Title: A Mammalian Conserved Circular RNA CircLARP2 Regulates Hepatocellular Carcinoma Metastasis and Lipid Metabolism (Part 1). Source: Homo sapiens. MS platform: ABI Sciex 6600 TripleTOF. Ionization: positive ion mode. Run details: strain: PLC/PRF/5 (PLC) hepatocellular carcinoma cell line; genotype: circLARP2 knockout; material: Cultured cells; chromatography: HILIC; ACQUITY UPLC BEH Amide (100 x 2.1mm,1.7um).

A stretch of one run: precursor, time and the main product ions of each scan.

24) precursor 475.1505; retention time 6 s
89.0601 97
112.8966 97
139.9168 97
164.9301 97
213.0417 439
213.0705 171
289.0886 999
289.1077 268
401.2495 97
415.0863 97
419.2508 97
429.2333 97
457.1712 97

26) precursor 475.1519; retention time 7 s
123.9293 166
131.0753 166
139.9168 166
164.9193 166
213.0540 999
213.0787 291
289.0814 749
357.1386 166
363.2057 166

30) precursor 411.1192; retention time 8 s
121.0290 999
180.8833 200
240.8581 200
317.0627 599
317.0777 799
369.1321 200
393.1002 200
393.2144 200

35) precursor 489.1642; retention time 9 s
89.0494 222
89.0614 222
121.0290 611
199.0888 222
200.8673 222
226.0135 222
371.0488 222
395.1143 611
395.1394 611
400.9709 389
400.9850 222
471.1547 611
489.1673 999

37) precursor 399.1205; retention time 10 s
71.0905 53
111.0424 53
129.0592 89
213.0520 999
399.1159 308

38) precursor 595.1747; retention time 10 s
121.0275 500
163.1447 500
213.0438 500
409.0959 500
409.1328 500
577.1736 999
578.1530 500

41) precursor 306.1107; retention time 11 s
120.0370 400
120.0478 400
168.9790 200
213.0561 999
213.0643 400
289.0671 200

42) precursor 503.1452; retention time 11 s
89.0548 85
121.0275 426
121.0398 85
147.0583 85
213.0459 85
241.9847 85
281.0505 171
317.0677 85
393.1224 85
409.0987 256
409.1271 171
468.3801 85
503.1490 999

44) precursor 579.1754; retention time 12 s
289.0742 571
475.0089 999
561.1492 999

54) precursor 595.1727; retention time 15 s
121.0228 999
213.0438 999
281.0599 999
357.0590 999
425.0715 999
501.1400 999
577.2208 999
578.1260 999
593.3276 999

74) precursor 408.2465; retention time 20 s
195.1156 999

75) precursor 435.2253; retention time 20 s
149.0983 333
267.0406 666
323.0786 333
323.1013 999
379.1590 666

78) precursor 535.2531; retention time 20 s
329.0721 999
479.2201 83
507.3088 83
513.2416 83
535.2477 762

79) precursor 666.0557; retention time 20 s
233.0560 500
263.0508 999
356.9899 500
357.0112 999
374.9922 500
501.0425 999
501.0582 500
501.0834 500
509.0131 999
509.0385 500
513.0569 500
514.0378 500
514.0887 500
663.9700 500

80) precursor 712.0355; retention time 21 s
666.0464 999
666.0718 999

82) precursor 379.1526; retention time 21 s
149.1035 999
249.0148 999
267.0200 999
267.0406 999
267.0613 999
323.0660 999
323.1039 999

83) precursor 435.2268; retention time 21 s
57.0696 401
121.0615 134
149.0915 267
149.1001 267
267.0291 267
267.0498 267
323.0635 134
323.1013 999
323.1342 267
379.1398 267
379.1562 535
435.2281 134

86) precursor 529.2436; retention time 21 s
513.2575 999

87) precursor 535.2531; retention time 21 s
329.0797 999

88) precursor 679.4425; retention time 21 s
511.2284 200
567.3143 200
623.3365 400
623.3927 999
623.4278 200

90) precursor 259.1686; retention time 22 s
57.0654 333
188.0747 333
240.8712 666
241.0784 333
243.2477 333
244.0922 999
245.1339 666

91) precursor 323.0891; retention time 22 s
183.0861 999

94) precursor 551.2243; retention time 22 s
345.0534 999
551.2172 999

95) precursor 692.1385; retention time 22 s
692.0995 353
692.1439 999

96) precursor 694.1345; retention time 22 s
373.0274 13
419.0926 13
446.0536 13
500.0679 13
551.2139 13
578.1429 13
578.1699 13
606.1291 13
650.1528 13
691.9590 13
694.1343 999

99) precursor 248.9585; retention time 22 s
72.0450 999
88.0208 500
100.0722 500
118.0714 500
124.0796 500
148.0826 500

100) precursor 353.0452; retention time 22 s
95.0755 43
271.0789 43
273.0886 999

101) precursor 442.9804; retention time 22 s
153.0205 200
153.0344 200
232.9895 999
233.0195 400

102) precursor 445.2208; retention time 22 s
71.0833 169
73.0468 338
111.0794 169
133.0276 169
147.0618 338
202.9519 677
202.9719 169
220.9781 999
232.9745 169
234.9864 169
324.9833 169
341.0063 338
341.0323 338

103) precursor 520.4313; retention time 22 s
46.0622 228
89.0561 228
133.0843 114
177.0989 114
281.0670 114
282.0573 114
311.1230 228
363.1575 228
417.3568 114
473.4299 342
473.4452 456
475.2968 228
520.4327 999

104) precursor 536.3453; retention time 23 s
46.0641 132
147.0669 330
221.0783 198
223.0509 66
223.0677 66
281.0481 999
281.0811 66
297.0777 132
326.9623 132
326.9928 66
329.0772 66
329.1078 66
341.0167 330
379.1480 66
379.1644 198
415.0462 490
435.2193 198
435.2399 132
491.2674 198
491.3048 66
503.0954 132
503.1175 132

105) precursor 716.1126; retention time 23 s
716.0667 999
716.0968 500
716.1194 999
716.1908 500
716.5369 500

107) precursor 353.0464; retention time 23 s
273.0956 999

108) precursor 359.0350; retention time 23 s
116.0417 999
342.0867 999

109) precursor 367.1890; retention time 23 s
147.1146 500
157.0940 500
159.1171 999

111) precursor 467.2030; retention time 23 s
198.9659 333
307.1107 333
355.0755 999

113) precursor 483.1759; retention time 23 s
89.0574 666
133.0827 333
142.9348 333
307.1034 333
307.1206 333
362.0122 333
363.1521 666
363.1789 999
483.1812 666

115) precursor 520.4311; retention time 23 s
46.0650 999
281.0505 500
307.0984 250
351.3333 250
363.1414 250
363.1602 749
363.1896 250
363.2003 250
419.2220 749
419.2623 500
473.4176 749
473.4360 500
475.2754 250
475.2968 250
497.3001 250
520.4327 999

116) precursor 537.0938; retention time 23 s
147.0634 599
248.9660 999
281.0599 799
281.0693 400
282.0455 400
282.0550 400
327.0893 200
327.1071 400
342.0243 400
416.0373 400
416.0517 400
435.2223 200
436.2343 200
504.0730 200
504.1109 200
504.1424 200

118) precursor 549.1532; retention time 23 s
339.1612 999

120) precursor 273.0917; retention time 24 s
255.1950 200
273.0956 999

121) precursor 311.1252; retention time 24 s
69.0695 999
97.0630 999
142.9298 999

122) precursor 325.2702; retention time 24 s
284.3014 999

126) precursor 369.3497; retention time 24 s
67.0570 333
81.0695 666
83.0835 333
95.0810 666
95.0892 333
107.0832 666
109.0978 666
119.0844 333
123.1125 333
123.1250 333
135.1135 666
145.1035 333
147.1180 666
161.1336 999
215.1884 333
243.2016 333
245.0987 333
247.2417 333
261.0173 333
273.2581 666

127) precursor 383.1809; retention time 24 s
142.9365 999

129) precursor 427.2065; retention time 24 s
142.9348 105
307.0935 105
307.1132 105
363.1709 209
427.2065 999

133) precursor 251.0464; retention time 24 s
59.0472 999
59.0504 250
77.0417 500
81.0658 250
91.0523 250
196.9650 500
223.9858 500

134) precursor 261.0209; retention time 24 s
67.0558 999

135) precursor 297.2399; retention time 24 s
59.9904 345
72.0773 86
73.0468 86
88.0208 999
95.0783 86
116.0508 472
148.0261 345
197.0912 86
281.0458 86

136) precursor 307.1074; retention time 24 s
95.0509 333
121.0321 999
183.0804 333
213.0623 666
233.0281 333
251.0434 666
264.0546 333

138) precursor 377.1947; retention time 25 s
297.2328 999
297.2546 999

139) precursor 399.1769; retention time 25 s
83.0835 114
111.0439 114
142.9398 229
213.0438 114
273.0839 114
399.1720 999

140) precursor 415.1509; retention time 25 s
73.0396 114
89.0561 114
119.0905 999
295.0732 114
326.9521 114

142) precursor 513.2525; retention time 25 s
133.0827 999
328.1856 999
457.1953 999

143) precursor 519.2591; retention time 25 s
415.0262 105
519.2537 999

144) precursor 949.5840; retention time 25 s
419.2019 333
419.2336 666
419.2537 666
475.2754 333
475.3060 999
949.5883 333

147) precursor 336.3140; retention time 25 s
43.0572 666
45.0332 666
57.0633 333
67.0547 666
69.0672 666
71.0810 333
81.0658 333
89.0601 999
89.0680 999
95.0851 999
97.0976 333
109.0963 666
121.0939 333
123.1234 666
137.0922 333
319.2859 333
336.3102 333

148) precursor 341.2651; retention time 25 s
91.0550 999
97.1004 500
151.0574 500
152.0573 999
165.0673 500
168.0451 500
229.0191 500
324.0442 500

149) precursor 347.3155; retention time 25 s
45.0313 999
89.0614 333
95.0920 333

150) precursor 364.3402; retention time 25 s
45.0313 666
46.0660 333
57.0696 666
58.0687 333
89.0601 666
90.0601 666
133.0859 333
251.0457 666
252.0307 333
252.0486 999
252.0664 666
308.1040 333

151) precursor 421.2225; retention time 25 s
341.2581 999

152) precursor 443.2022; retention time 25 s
142.9348 999

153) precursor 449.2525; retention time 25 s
147.0652 130
369.2995 999
443.1794 130
443.1972 261
443.2149 130
